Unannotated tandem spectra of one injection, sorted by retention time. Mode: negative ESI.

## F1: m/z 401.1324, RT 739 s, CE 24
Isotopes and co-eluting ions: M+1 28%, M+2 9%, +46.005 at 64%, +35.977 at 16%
<pre>
269.0350 (100)
61.9868 (18)
270.0355 (17)
173.0635 (14)
</pre>

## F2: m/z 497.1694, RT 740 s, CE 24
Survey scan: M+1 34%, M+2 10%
<pre>
497.1692 (100)
451.8678 (16)
182.2373 (14)
</pre>

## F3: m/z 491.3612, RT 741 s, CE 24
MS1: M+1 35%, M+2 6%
<pre>
92.0726 (100)
92.0775 (71)
61.9871 (66)
311.1675 (60)
122.9737 (59)
89.0237 (57)
290.7792 (56)
</pre>

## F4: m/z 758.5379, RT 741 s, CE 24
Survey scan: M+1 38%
<pre>
279.2340 (100)
685.5334 (77)
92.0757 (26)
698.5139 (26)
699.5008 (21)
92.0706 (18)
484.3023 (18)
323.1589 (15)
121.1465 (14)
162.8832 (14)
</pre>

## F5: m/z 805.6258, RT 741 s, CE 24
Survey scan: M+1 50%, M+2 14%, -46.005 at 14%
<pre>
627.5246 (100)
61.9871 (92)
277.2176 (60)
279.2323 (42)
628.5234 (41)
281.2482 (28)
759.6191 (28)
760.6198 (21)
116.9269 (20)
738.5098 (19)
615.4917 (16)
602.3276 (15)
211.7701 (14)
57.9278 (12)
</pre>

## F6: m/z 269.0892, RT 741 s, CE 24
<pre>
59.0125 (100)
267.2338 (24)
92.0734 (16)
209.0673 (12)
237.8737 (12)
119.9315 (11)
61.9873 (11)
61.9230 (8)
</pre>

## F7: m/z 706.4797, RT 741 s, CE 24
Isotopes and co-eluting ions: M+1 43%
<pre>
301.2186 (100)
227.2019 (77)
645.5317 (36)
422.2707 (23)
701.2795 (18)
302.2224 (14)
508.5931 (14)
76.9803 (14)
358.7123 (14)
329.3395 (13)
430.1931 (13)
408.7815 (13)
75.8935 (12)
161.2046 (12)
85.9885 (11)
</pre>

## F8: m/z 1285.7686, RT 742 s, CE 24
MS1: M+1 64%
<pre>
1225.7356 (100)
92.0739 (61)
1226.7495 (58)
161.0448 (50)
113.0226 (41)
923.4356 (35)
212.9712 (31)
707.3298 (30)
257.7461 (29)
822.1609 (29)
303.9294 (28)
177.8324 (26)
375.3132 (25)
</pre>

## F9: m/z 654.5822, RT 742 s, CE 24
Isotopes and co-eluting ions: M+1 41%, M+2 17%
<pre>
61.9871 (100)
83.0490 (14)
505.3235 (14)
595.3737 (11)
435.3188 (11)
257.2382 (11)
209.1877 (10)
210.8237 (10)
59.0125 (9)
53.0606 (7)
</pre>

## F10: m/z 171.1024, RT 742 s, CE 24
<pre>
171.1019 (100)
127.1117 (37)
59.0124 (33)
168.8352 (28)
61.9868 (21)
168.9887 (19)
153.0911 (18)
169.1229 (18)
112.0764 (17)
89.0232 (15)
129.0649 (12)
71.0487 (11)
</pre>

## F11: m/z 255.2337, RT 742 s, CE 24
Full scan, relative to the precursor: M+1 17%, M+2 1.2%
<pre>
255.2334 (100)
253.2176 (1)
</pre>

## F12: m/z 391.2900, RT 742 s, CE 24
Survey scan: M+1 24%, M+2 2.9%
<pre>
59.0125 (100)
331.2692 (3)
</pre>

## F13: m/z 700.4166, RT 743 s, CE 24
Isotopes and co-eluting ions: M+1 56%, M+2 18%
<pre>
61.9870 (100)
506.3254 (8)
255.2350 (6)
326.0465 (5)
215.8260 (5)
451.4544 (4)
92.0768 (4)
94.8894 (4)
92.0720 (4)
</pre>

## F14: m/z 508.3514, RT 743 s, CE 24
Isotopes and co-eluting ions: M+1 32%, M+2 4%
<pre>
59.0125 (100)
61.9870 (97)
92.0742 (14)
477.1622 (7)
469.7996 (6)
368.3571 (5)
123.0495 (5)
50.9938 (4)
</pre>

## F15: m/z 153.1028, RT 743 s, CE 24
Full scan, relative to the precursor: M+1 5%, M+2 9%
<pre>
81.0445 (100)
153.1026 (84)
59.0124 (73)
95.0601 (59)
65.9970 (45)
83.0490 (35)
83.0236 (33)
136.0157 (30)
67.0292 (29)
118.8983 (29)
66.0335 (27)
109.0640 (21)
55.0402 (20)
63.9878 (19)
</pre>

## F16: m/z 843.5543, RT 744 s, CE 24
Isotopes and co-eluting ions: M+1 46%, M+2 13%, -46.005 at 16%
<pre>
61.9870 (100)
277.2182 (12)
281.2499 (11)
278.2195 (8)
279.2332 (8)
83.0238 (8)
280.2372 (6)
112.9844 (6)
282.2535 (6)
303.2345 (5)
767.5392 (5)
768.5428 (4)
127.0006 (4)
304.2384 (4)
92.0731 (3)
59.0124 (2)
766.5437 (2)
255.2348 (2)
</pre>

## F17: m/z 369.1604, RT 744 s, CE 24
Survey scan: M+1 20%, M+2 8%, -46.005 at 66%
<pre>
61.9869 (100)
311.1692 (83)
92.0732 (49)
337.9297 (43)
340.0678 (37)
201.2055 (35)
</pre>

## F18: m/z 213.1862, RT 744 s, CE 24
<pre>
213.1857 (100)
180.8588 (19)
92.0743 (18)
180.0332 (18)
61.9869 (17)
197.9917 (13)
59.0124 (11)
124.9573 (11)
211.1698 (7)
168.9883 (7)
87.9719 (6)
107.8511 (6)
96.8813 (5)
</pre>

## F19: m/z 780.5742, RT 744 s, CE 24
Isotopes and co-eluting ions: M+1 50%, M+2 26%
<pre>
61.9871 (100)
253.2179 (10)
255.2338 (10)
271.2284 (10)
277.2172 (8)
92.0741 (5)
740.3364 (5)
547.3721 (5)
547.2635 (5)
257.7581 (4)
97.9327 (4)
59.0125 (4)
</pre>

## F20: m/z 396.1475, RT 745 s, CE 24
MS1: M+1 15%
<pre>
311.1696 (100)
61.9871 (62)
312.1738 (17)
396.1441 (15)
254.0654 (13)
116.0834 (11)
179.2284 (11)
</pre>

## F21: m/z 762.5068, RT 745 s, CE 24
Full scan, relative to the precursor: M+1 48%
<pre>
253.2178 (100)
301.2180 (82)
255.2335 (75)
327.2342 (70)
241.2177 (58)
281.2493 (55)
61.9871 (33)
227.2023 (31)
702.5070 (30)
283.2431 (28)
267.2344 (25)
762.5112 (16)
703.5142 (15)
302.2210 (15)
196.0376 (14)
254.2216 (13)
452.2782 (12)
257.2269 (11)
</pre>

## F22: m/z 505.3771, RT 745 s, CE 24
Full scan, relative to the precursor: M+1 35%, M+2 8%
<pre>
59.0125 (100)
459.3278 (8)
445.3536 (7)
446.3562 (4)
</pre>

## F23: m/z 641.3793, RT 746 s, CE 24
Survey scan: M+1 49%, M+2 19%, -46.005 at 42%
<pre>
463.2729 (100)
505.3220 (53)
595.3717 (31)
464.2728 (28)
596.3711 (24)
61.9868 (22)
139.9941 (21)
98.1044 (20)
115.1400 (17)
</pre>

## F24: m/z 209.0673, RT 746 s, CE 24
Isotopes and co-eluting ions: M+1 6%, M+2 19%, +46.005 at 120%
<pre>
209.0669 (100)
191.0563 (33)
119.9618 (27)
76.9687 (27)
207.0126 (22)
61.9870 (18)
164.8954 (14)
177.8593 (13)
59.0126 (12)
101.9717 (10)
89.9243 (10)
</pre>

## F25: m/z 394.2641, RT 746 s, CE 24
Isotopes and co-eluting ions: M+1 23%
<pre>
59.0125 (100)
325.1860 (55)
311.1701 (39)
61.9869 (34)
392.3644 (12)
326.1896 (11)
102.9543 (7)
51.9094 (6)
</pre>

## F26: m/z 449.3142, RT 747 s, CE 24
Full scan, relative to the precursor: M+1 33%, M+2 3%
<pre>
269.0342 (100)
159.7155 (84)
61.9869 (83)
313.6788 (80)
269.4384 (78)
111.2804 (62)
52.7366 (58)
</pre>

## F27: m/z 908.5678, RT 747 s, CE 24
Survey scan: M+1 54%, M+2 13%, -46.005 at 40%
<pre>
127.0004 (100)
536.8642 (8)
537.3743 (7)
420.0312 (6)
232.0957 (6)
</pre>

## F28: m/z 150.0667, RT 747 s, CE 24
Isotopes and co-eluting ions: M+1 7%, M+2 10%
<pre>
65.0133 (100)
65.9972 (86)
92.0751 (68)
92.0243 (60)
61.9870 (54)
118.8990 (43)
63.9912 (41)
83.0236 (36)
150.0663 (35)
133.0770 (28)
136.0156 (24)
73.9922 (22)
115.9006 (22)
68.9604 (20)
93.9761 (20)
</pre>

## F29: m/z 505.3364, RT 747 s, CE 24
<pre>
59.0125 (100)
445.3546 (7)
459.3286 (7)
446.3565 (2)
</pre>

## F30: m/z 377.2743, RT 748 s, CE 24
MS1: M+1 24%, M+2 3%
<pre>
92.0738 (100)
76.8784 (43)
73.9913 (41)
61.9869 (38)
63.0607 (36)
</pre>

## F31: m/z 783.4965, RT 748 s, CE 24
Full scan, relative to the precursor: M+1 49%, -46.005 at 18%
<pre>
301.2182 (100)
61.9871 (34)
436.2842 (23)
257.2282 (19)
275.2027 (17)
302.2221 (17)
321.2445 (17)
720.4940 (15)
92.0742 (14)
303.2339 (11)
283.2655 (10)
721.4948 (10)
277.2187 (8)
83.0237 (7)
606.3691 (5)
520.7509 (5)
72.0115 (4)
</pre>

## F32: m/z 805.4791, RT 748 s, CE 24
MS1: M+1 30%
<pre>
301.2181 (100)
61.9871 (93)
627.5215 (30)
302.2216 (25)
720.4992 (20)
277.2178 (16)
281.2476 (14)
257.2289 (14)
436.2853 (13)
628.5217 (13)
760.6172 (12)
279.2329 (12)
311.2967 (11)
759.6185 (9)
721.5000 (9)
140.0108 (8)
738.5056 (6)
805.4806 (6)
</pre>

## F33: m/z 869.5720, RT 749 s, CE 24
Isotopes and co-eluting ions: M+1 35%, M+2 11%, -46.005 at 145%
<pre>
61.9871 (100)
112.9846 (40)
301.2185 (16)
127.0005 (13)
281.2502 (12)
92.0731 (10)
720.4941 (10)
304.2382 (9)
303.2341 (8)
794.5526 (7)
279.2333 (6)
282.2531 (5)
155.9157 (5)
407.4038 (5)
220.8434 (5)
62.9274 (5)
</pre>

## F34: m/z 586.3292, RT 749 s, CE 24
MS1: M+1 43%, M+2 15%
<pre>
61.9871 (100)
255.2339 (9)
215.9411 (7)
59.9743 (6)
</pre>

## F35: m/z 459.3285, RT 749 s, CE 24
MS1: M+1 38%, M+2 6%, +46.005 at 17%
<pre>
459.3281 (100)
92.0739 (11)
51.0375 (6)
192.8549 (3)
270.1694 (3)
155.1529 (3)
407.4424 (3)
66.9821 (3)
78.0545 (3)
52.9278 (2)
</pre>

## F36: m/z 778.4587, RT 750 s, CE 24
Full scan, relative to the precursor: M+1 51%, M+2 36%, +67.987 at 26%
<pre>
61.9870 (100)
301.2177 (71)
253.2177 (43)
241.2174 (28)
255.2342 (24)
254.2228 (21)
703.5214 (19)
92.0756 (16)
267.2331 (15)
59.0125 (15)
302.2204 (15)
281.2504 (14)
720.5040 (14)
269.2129 (11)
436.2792 (11)
239.2014 (11)
702.5004 (10)
292.7255 (10)
</pre>

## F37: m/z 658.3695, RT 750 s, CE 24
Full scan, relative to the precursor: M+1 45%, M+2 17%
<pre>
61.9870 (100)
295.2718 (7)
480.3499 (6)
311.8622 (6)
63.0615 (6)
</pre>

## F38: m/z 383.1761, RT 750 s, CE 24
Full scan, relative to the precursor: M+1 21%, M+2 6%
<pre>
59.0126 (100)
323.1546 (28)
297.1568 (16)
115.1082 (9)
325.1855 (8)
78.9763 (8)
78.9538 (7)
72.0975 (7)
</pre>

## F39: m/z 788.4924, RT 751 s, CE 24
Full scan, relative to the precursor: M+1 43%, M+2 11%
<pre>
301.2180 (100)
279.2335 (31)
253.2176 (28)
281.2494 (28)
327.2339 (27)
720.4980 (19)
436.2847 (18)
257.2285 (18)
302.2213 (17)
251.2023 (17)
267.2337 (17)
241.2173 (13)
728.5302 (11)
721.5054 (10)
283.2434 (10)
255.2336 (8)
418.2747 (7)
437.2868 (5)
</pre>

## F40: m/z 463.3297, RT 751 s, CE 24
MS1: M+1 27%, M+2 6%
<pre>
59.0125 (100)
61.9871 (33)
92.0726 (14)
283.1913 (7)
385.8389 (6)
88.0605 (6)
</pre>

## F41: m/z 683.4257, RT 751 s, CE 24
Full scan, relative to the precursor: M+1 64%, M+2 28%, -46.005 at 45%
<pre>
505.3229 (100)
637.4158 (33)
506.3255 (31)
277.2171 (19)
638.4165 (16)
559.2548 (11)
469.9279 (11)
249.7246 (10)
495.2105 (10)
376.3298 (10)
658.1880 (9)
</pre>

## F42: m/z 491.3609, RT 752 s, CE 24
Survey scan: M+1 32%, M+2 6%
<pre>
433.2635 (100)
399.3544 (82)
111.9907 (68)
92.0752 (67)
149.9715 (66)
</pre>

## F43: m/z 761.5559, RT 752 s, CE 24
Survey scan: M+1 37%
<pre>
61.9870 (100)
253.2178 (8)
241.2179 (4)
702.5135 (3)
301.2187 (3)
227.2024 (2)
255.2328 (2)
</pre>

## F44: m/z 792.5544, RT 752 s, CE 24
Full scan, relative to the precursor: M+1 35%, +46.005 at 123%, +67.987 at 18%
<pre>
61.9871 (100)
343.2295 (49)
277.2173 (45)
101.0231 (42)
466.3322 (38)
792.5585 (30)
303.2322 (23)
345.2457 (22)
92.0733 (22)
255.2330 (20)
253.2165 (18)
464.3181 (17)
467.3350 (16)
302.2230 (15)
749.3771 (14)
254.2229 (14)
62.9246 (12)
528.3873 (12)
</pre>

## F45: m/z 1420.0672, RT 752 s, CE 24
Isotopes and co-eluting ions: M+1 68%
<pre>
301.2183 (100)
720.4999 (58)
721.5012 (17)
436.2849 (17)
257.2281 (15)
302.2213 (9)
418.2720 (7)
720.3811 (4)
301.2533 (4)
1061.0066 (3)
203.1810 (3)
302.7976 (3)
177.0206 (2)
</pre>

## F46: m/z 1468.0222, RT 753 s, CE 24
<pre>
301.2183 (100)
720.5002 (33)
746.5146 (27)
302.2208 (21)
721.5012 (11)
257.2287 (10)
436.2855 (9)
462.2997 (8)
500.9316 (5)
303.2338 (5)
301.2524 (4)
1002.4478 (4)
585.6882 (4)
</pre>

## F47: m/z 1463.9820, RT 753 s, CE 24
<pre>
301.2179 (100)
720.5004 (54)
436.2850 (18)
721.5023 (14)
257.2286 (13)
1463.9712 (8)
302.2213 (8)
418.2765 (6)
286.3003 (4)
1135.3093 (4)
281.2513 (4)
764.5173 (4)
140.0106 (4)
1196.4866 (3)
301.1826 (3)
174.1243 (3)
198.1069 (3)
</pre>

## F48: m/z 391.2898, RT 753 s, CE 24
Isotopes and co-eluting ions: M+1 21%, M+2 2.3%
<pre>
59.0125 (100)
60.0158 (3)
92.0726 (3)
</pre>

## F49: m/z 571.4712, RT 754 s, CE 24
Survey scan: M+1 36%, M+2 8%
<pre>
61.9870 (100)
92.0754 (8)
538.0529 (5)
218.2488 (4)
359.7404 (4)
317.3117 (4)
</pre>

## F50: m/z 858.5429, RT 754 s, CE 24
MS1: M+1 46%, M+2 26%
<pre>
158.9748 (100)
115.9196 (74)
92.0731 (36)
61.9869 (34)
100.9323 (28)
127.0006 (18)
112.9850 (16)
301.2195 (15)
65.0732 (10)
</pre>

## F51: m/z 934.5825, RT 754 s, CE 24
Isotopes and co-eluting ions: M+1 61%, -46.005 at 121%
<pre>
127.0004 (100)
741.6101 (15)
742.6078 (14)
247.9579 (8)
355.7689 (8)
544.9520 (8)
83.0237 (8)
262.8276 (7)
245.8949 (7)
85.9214 (7)
</pre>

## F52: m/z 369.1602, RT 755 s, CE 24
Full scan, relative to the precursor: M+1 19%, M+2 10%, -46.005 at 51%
<pre>
92.0752 (100)
61.9869 (76)
226.1328 (66)
183.0403 (64)
168.7883 (64)
137.0644 (58)
131.0600 (54)
61.0678 (46)
</pre>

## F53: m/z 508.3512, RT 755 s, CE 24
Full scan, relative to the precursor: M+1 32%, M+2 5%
<pre>
61.9871 (100)
59.0125 (98)
92.0753 (14)
199.5340 (7)
176.4524 (6)
184.4456 (5)
177.6632 (5)
65.3389 (5)
53.6813 (5)
50.6238 (5)
51.7393 (5)
56.6016 (4)
</pre>

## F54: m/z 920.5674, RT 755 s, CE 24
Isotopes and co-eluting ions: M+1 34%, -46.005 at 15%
<pre>
112.9845 (100)
741.6071 (36)
742.6041 (27)
92.0749 (15)
115.9197 (13)
126.9997 (12)
550.4414 (10)
366.2884 (10)
89.0233 (9)
83.0239 (9)
71.9408 (7)
66.9653 (6)
</pre>

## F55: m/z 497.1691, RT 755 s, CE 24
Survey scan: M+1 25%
<pre>
497.1682 (100)
92.0774 (45)
92.0712 (39)
410.1935 (22)
173.9495 (16)
186.1615 (16)
</pre>

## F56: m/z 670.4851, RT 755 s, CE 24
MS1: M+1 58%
<pre>
279.2336 (100)
92.0722 (31)
253.2174 (24)
280.2384 (20)
92.0774 (18)
249.1862 (13)
408.2535 (12)
384.0827 (11)
68.9182 (10)
74.9460 (9)
</pre>

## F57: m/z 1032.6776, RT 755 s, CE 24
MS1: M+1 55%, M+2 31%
<pre>
311.1696 (100)
312.1742 (10)
614.5726 (8)
353.8073 (7)
498.5377 (7)
398.0849 (6)
403.0743 (6)
76.0727 (5)
</pre>

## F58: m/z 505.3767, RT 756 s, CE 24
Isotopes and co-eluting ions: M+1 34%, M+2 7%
<pre>
59.0125 (100)
445.3561 (8)
446.3580 (4)
459.3274 (3)
</pre>

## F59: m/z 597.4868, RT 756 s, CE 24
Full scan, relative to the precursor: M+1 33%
<pre>
61.9870 (100)
92.0726 (5)
92.0775 (4)
426.9939 (3)
333.9918 (3)
142.9586 (3)
149.0746 (3)
88.0604 (3)
169.0864 (3)
</pre>

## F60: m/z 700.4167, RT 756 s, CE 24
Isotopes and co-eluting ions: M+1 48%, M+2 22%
<pre>
61.9871 (100)
253.2185 (17)
92.0752 (16)
279.2342 (12)
255.2345 (9)
267.2322 (8)
562.8300 (6)
171.9227 (4)
83.0234 (4)
117.1319 (4)
87.9624 (4)
78.1007 (4)
77.8880 (4)
</pre>

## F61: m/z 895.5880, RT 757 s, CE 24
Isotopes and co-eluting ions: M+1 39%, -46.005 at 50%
<pre>
112.9845 (100)
127.0002 (39)
329.2507 (29)
330.2534 (24)
281.2494 (23)
301.2189 (21)
321.6925 (11)
282.2544 (11)
884.5025 (10)
118.0716 (9)
167.7966 (9)
240.2730 (8)
64.0128 (8)
</pre>

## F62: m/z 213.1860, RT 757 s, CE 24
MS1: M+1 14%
<pre>
213.1857 (100)
180.8584 (25)
197.9919 (20)
180.0335 (18)
92.0731 (12)
61.9871 (11)
59.0125 (11)
211.1704 (10)
124.9576 (7)
56.0858 (6)
120.0979 (6)
63.9118 (6)
52.9913 (5)
</pre>

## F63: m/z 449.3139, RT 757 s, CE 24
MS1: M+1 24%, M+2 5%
<pre>
92.0731 (100)
61.9869 (66)
85.1685 (41)
76.3056 (38)
111.7675 (38)
101.1416 (36)
151.8353 (35)
128.3435 (35)
66.3077 (34)
100.3058 (33)
95.4378 (31)
124.4255 (30)
64.3374 (30)
</pre>

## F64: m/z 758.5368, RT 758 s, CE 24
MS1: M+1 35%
<pre>
279.2343 (100)
253.2176 (62)
536.5070 (43)
698.5190 (38)
92.0735 (34)
699.5392 (33)
89.0232 (31)
101.0233 (30)
59.0124 (26)
251.2029 (21)
249.1873 (20)
698.3887 (16)
685.5223 (15)
61.9872 (15)
71.0126 (15)
119.0339 (14)
627.5316 (14)
630.6038 (14)
</pre>

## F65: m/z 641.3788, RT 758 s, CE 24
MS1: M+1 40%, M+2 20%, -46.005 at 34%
<pre>
463.2758 (100)
505.3210 (69)
506.3233 (52)
464.2797 (48)
334.8661 (35)
61.9870 (35)
595.3729 (32)
258.0847 (27)
365.1444 (27)
154.0865 (24)
68.0940 (23)
119.0745 (22)
52.0576 (19)
</pre>

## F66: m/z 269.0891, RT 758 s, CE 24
<pre>
59.0125 (100)
267.2328 (15)
198.1252 (8)
242.8503 (7)
106.0701 (7)
232.0886 (7)
90.9891 (7)
</pre>

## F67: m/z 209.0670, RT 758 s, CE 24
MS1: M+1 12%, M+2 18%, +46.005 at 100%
<pre>
209.0670 (100)
207.0126 (38)
119.9617 (30)
76.9687 (26)
191.0566 (26)
164.8951 (21)
174.8608 (15)
177.8596 (14)
198.8296 (13)
61.9871 (13)
92.0767 (13)
69.0143 (11)
171.0706 (11)
130.0244 (10)
100.0156 (10)
51.0556 (9)
54.9091 (9)
</pre>

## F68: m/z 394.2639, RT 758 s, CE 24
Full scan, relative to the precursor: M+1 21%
<pre>
59.0126 (100)
61.9871 (57)
311.1700 (42)
325.1849 (40)
240.7511 (12)
208.7943 (10)
</pre>

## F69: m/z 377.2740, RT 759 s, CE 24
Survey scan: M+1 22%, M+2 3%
<pre>
92.0736 (100)
320.3673 (30)
302.0499 (29)
50.0659 (23)
51.9389 (20)
</pre>

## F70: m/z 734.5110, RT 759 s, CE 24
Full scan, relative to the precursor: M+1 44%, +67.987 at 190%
<pre>
329.2495 (100)
673.5289 (37)
227.2017 (30)
253.2185 (29)
674.5317 (27)
330.2534 (19)
168.0429 (14)
422.2688 (14)
675.5357 (12)
734.5120 (11)
78.9576 (9)
225.1866 (8)
254.2206 (7)
92.0726 (7)
92.0773 (7)
281.2499 (6)
661.5096 (6)
423.2681 (6)
</pre>

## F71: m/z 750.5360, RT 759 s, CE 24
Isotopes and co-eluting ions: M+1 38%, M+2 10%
<pre>
227.2017 (100)
255.2337 (57)
301.2182 (45)
688.5512 (33)
61.9871 (31)
302.2212 (29)
690.5061 (28)
241.2177 (20)
168.0430 (18)
689.5494 (18)
303.2273 (15)
228.2048 (15)
256.2372 (15)
92.0752 (14)
691.5092 (14)
269.2491 (12)
257.2278 (9)
227.2223 (7)
</pre>

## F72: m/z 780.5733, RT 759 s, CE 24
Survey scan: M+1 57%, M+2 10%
<pre>
61.9871 (100)
301.2191 (16)
255.2329 (14)
253.2178 (11)
271.2290 (11)
92.0769 (10)
629.5179 (8)
254.2230 (8)
720.5514 (7)
279.2347 (7)
721.5712 (5)
96.0386 (5)
55.9422 (4)
</pre>

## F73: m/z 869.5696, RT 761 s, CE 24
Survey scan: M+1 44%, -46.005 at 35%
<pre>
61.9870 (100)
329.2508 (17)
281.2505 (12)
112.9846 (11)
330.2553 (11)
303.2335 (10)
304.2379 (10)
255.2336 (6)
127.0002 (6)
793.5565 (5)
301.2180 (5)
282.2527 (5)
256.2384 (4)
92.0746 (4)
331.2582 (4)
794.5675 (3)
723.6757 (3)
648.1331 (3)
</pre>

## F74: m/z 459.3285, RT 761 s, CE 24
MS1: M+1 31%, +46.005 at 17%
<pre>
459.3282 (100)
92.0771 (6)
51.0374 (5)
92.0715 (5)
432.3404 (4)
199.8895 (4)
55.9688 (3)
395.9345 (3)
70.0245 (3)
51.0354 (2)
</pre>

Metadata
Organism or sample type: Homo sapiens
MS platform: Thermo Q Exactive Orbitrap
Genotype: IFITM3 overexpression
Material: cultured cells
Strain: THP1
This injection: chromatography: Reversed phase; ACQUITY UPLC HSS T3 (150 x 2.1mm,1.8um); group: THP1 Oe-IFITM3
Dataset: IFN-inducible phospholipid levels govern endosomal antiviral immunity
